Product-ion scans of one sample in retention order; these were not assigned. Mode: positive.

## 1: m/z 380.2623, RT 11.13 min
(121.031, 23) (135.048, 22) (139.022, 55) (153.026, 44) (167.040, 90) (181.053, 100)
(209.136, 234) (210.079, 1000) (279.253, 44) (280.234, 68)

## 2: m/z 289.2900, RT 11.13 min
(89.114, 302) (107.118, 1000) (271.966, 39)

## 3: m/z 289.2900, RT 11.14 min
(107.123, 876) (244.306, 238) (271.340, 1000)

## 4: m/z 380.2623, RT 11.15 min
(120.969, 20) (135.033, 26) (138.971, 49) (153.005, 56) (166.999, 75) (181.027, 103)
(209.080, 235) (210.044, 1000) (211.018, 23) (279.180, 36) (280.199, 52) (336.271, 27)

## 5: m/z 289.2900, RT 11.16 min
(88.103, 286) (89.080, 26) (106.126, 1000) (107.117, 86)

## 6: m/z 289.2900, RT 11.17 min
(89.106, 31) (106.117, 1000) (107.091, 109)

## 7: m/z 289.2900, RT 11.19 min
(119.152, 192) (159.134, 400) (161.157, 157) (184.219, 189) (188.218, 344) (201.249, 233)
(202.252, 1000) (240.737, 313) (243.058, 608) (246.299, 438) (247.233, 334) (257.187, 766)
(258.181, 330) (259.246, 166) (261.324, 908) (272.167, 867) (274.140, 351) (280.784, 254)

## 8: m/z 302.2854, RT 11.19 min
(104.125, 147) (115.111, 36) (131.162, 62) (132.124, 438) (141.156, 42) (150.102, 37)
(155.140, 49) (158.170, 41) (159.141, 32) (173.165, 124) (183.168, 205) (201.196, 1000)
(202.159, 352) (219.173, 34) (220.196, 35) (228.249, 88) (246.292, 174) (285.273, 123)

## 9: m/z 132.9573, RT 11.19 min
(87.022, 92) (88.973, 971) (90.007, 30) (91.128, 111) (101.026, 682) (105.082, 1000)
(115.986, 24)

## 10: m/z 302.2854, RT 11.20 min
(103.102, 28) (104.113, 123) (115.077, 35) (131.139, 51) (132.132, 396) (141.109, 33)
(150.106, 37) (155.122, 50) (158.152, 28) (173.162, 114) (183.154, 198) (201.155, 1000)
(202.141, 367) (219.137, 35) (220.211, 35) (228.240, 81) (246.273, 162) (285.238, 121)

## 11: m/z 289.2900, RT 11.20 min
(91.090, 161) (95.134, 136) (159.191, 256) (188.236, 616) (202.249, 1000) (216.273, 180)
(229.009, 251) (233.149, 413) (246.175, 203) (247.090, 273) (257.136, 597) (260.048, 215)
(261.272, 373) (279.839, 160)

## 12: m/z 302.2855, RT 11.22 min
(104.141, 116) (115.140, 29) (129.131, 22) (131.153, 59) (132.152, 377) (141.167, 32)
(150.155, 29) (155.163, 42) (158.202, 30) (159.180, 27) (173.198, 124) (183.196, 210)
(201.202, 1000) (202.189, 375) (219.156, 39) (220.226, 43) (228.290, 77) (285.281, 104)

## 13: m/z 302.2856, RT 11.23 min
(90.100, 37) (103.113, 68) (104.124, 200) (131.155, 108) (132.127, 588) (141.142, 38)
(150.126, 54) (155.154, 46) (158.151, 66) (173.160, 127) (176.159, 57) (183.180, 225)
(201.176, 1000) (202.158, 407) (220.201, 43) (228.215, 97) (246.265, 174) (285.268, 67)

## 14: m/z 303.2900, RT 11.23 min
(132.167, 1000) (133.153, 66) (150.173, 86) (155.187, 82) (157.204, 22) (159.186, 59)
(173.187, 188) (176.201, 114) (183.206, 317) (184.203, 66) (202.170, 558) (203.118, 48)
(219.188, 47) (220.211, 63) (228.258, 122) (246.274, 220) (247.266, 22) (258.285, 22)

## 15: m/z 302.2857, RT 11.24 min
(90.075, 38) (103.140, 91) (104.092, 248) (131.103, 182) (132.105, 757) (141.161, 44)
(150.140, 64) (155.195, 55) (158.135, 107) (173.134, 128) (176.150, 93) (183.147, 214)
(201.176, 1000) (202.142, 446) (220.193, 47) (228.223, 105) (246.266, 180) (285.244, 51)

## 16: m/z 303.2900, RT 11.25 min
(132.166, 1000) (133.157, 85) (141.170, 36) (150.150, 83) (159.180, 50) (173.180, 121)
(176.216, 118) (183.188, 192) (184.189, 55) (201.199, 848) (202.191, 474) (203.165, 45)
(219.219, 26) (220.237, 36) (228.280, 84) (247.305, 23)

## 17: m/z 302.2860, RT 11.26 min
(90.080, 44) (103.096, 126) (104.078, 334) (131.094, 245) (132.118, 930) (141.096, 36)
(150.117, 85) (155.161, 52) (158.149, 145) (159.170, 32) (173.127, 114) (176.145, 109)
(183.142, 222) (201.159, 1000) (202.162, 414) (220.191, 50) (228.250, 97) (246.261, 163)

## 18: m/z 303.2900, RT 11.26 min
(131.173, 284) (132.128, 1000) (133.092, 100) (150.136, 79) (155.164, 38) (158.175, 179)
(159.156, 47) (170.220, 35) (173.175, 93) (176.144, 125) (183.165, 160) (184.166, 46)
(201.194, 700) (202.163, 423) (203.135, 51) (220.218, 43) (228.256, 70) (246.308, 115)

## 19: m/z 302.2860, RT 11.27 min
(90.062, 35) (103.131, 148) (104.097, 346) (131.068, 269) (132.090, 1000) (141.094, 35)
(150.094, 72) (155.114, 47) (158.138, 168) (173.145, 96) (176.119, 145) (183.128, 187)
(201.132, 824) (202.141, 373) (219.170, 31) (220.272, 42) (228.248, 96) (246.264, 148)

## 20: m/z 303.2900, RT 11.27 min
(104.141, 351) (105.140, 29) (132.144, 1000) (133.109, 90) (150.117, 77) (155.189, 33)
(158.183, 166) (159.176, 44) (173.182, 73) (176.152, 121) (183.163, 128) (184.169, 38)
(201.166, 543) (202.153, 336) (203.141, 28) (220.166, 27) (228.254, 51) (246.284, 93)

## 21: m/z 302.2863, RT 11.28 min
(103.112, 139) (104.099, 359) (115.093, 27) (131.109, 270) (132.110, 1000) (150.108, 94)
(155.166, 31) (158.155, 176) (170.185, 37) (173.145, 101) (176.180, 132) (183.134, 138)
(201.137, 720) (202.155, 353) (220.217, 40) (228.238, 61) (246.269, 117) (258.286, 29)

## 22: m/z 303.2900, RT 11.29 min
(131.168, 282) (132.130, 1000) (133.129, 125) (141.126, 24) (150.100, 79) (155.158, 25)
(158.172, 160) (159.175, 49) (173.177, 56) (176.145, 129) (177.153, 25) (183.173, 110)
(184.145, 39) (201.193, 459) (202.157, 336) (203.151, 52) (228.255, 39) (246.308, 78)

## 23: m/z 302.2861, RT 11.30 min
(103.104, 143) (104.091, 330) (131.112, 265) (132.106, 1000) (141.127, 33) (150.116, 74)
(155.125, 45) (158.158, 159) (173.160, 92) (176.227, 117) (183.198, 131) (201.148, 651)
(202.158, 298) (219.219, 26) (220.219, 36) (228.260, 64) (246.296, 122) (258.319, 31)

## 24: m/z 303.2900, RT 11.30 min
(103.128, 142) (104.121, 357) (105.145, 36) (131.167, 272) (132.145, 1000) (133.098, 120)
(150.117, 83) (158.158, 161) (159.145, 46) (173.146, 64) (176.190, 116) (183.165, 97)
(184.189, 38) (201.161, 431) (202.155, 302) (203.161, 44) (228.239, 45) (246.309, 67)

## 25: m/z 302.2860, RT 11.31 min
(90.081, 27) (103.087, 128) (104.082, 330) (131.110, 244) (132.102, 1000) (150.156, 81)
(155.137, 31) (158.161, 151) (170.180, 33) (173.126, 97) (176.127, 122) (183.152, 163)
(201.143, 643) (202.132, 330) (220.182, 28) (228.227, 77) (246.244, 118) (258.260, 39)

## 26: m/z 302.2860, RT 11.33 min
(103.102, 144) (104.076, 338) (131.115, 265) (132.109, 1000) (150.137, 79) (155.100, 43)
(158.154, 166) (173.142, 105) (176.122, 125) (183.140, 209) (201.150, 831) (202.155, 401)
(214.161, 62) (220.202, 36) (228.186, 65) (246.208, 132) (258.239, 36) (284.346, 94)

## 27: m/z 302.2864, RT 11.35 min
(103.099, 136) (104.108, 304) (131.157, 240) (132.121, 986) (141.152, 47) (150.135, 75)
(158.165, 143) (173.178, 146) (176.178, 128) (183.147, 209) (201.161, 1000) (202.145, 485)
(214.237, 123) (220.226, 47) (228.249, 94) (246.295, 194) (258.247, 58) (284.311, 103)

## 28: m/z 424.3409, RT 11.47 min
(144.094, 165) (147.089, 253) (149.126, 175) (157.047, 146) (161.119, 310) (163.172, 186)
(165.130, 213) (175.154, 334) (179.141, 256) (189.136, 333) (193.125, 155) (245.287, 1000)
(255.158, 191) (263.273, 626) (269.224, 200) (281.235, 136) (283.241, 228) (365.342, 213)

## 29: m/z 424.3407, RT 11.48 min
(133.152, 186) (147.149, 283) (149.121, 197) (157.050, 190) (161.180, 329) (163.156, 204)
(175.176, 394) (179.167, 279) (189.181, 360) (193.171, 201) (245.284, 1000) (255.209, 220)
(263.306, 712) (269.189, 222) (283.246, 249) (295.250, 208) (309.318, 181) (365.358, 260)

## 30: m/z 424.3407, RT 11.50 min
(133.140, 290) (135.140, 206) (147.180, 369) (157.114, 302) (161.164, 403) (163.184, 320)
(165.193, 352) (175.207, 523) (179.189, 408) (189.174, 447) (207.213, 223) (241.243, 207)
(255.234, 302) (263.307, 1000) (269.276, 407) (281.269, 242) (295.328, 335) (365.348, 457)

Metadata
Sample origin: Homo sapiens
Instrument: LTQ Orbitrap Velos (Thermo Scientific)
Sample: material: maternal plasma
Data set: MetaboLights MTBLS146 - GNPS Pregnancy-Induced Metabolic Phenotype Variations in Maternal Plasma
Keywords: Homo sapiens
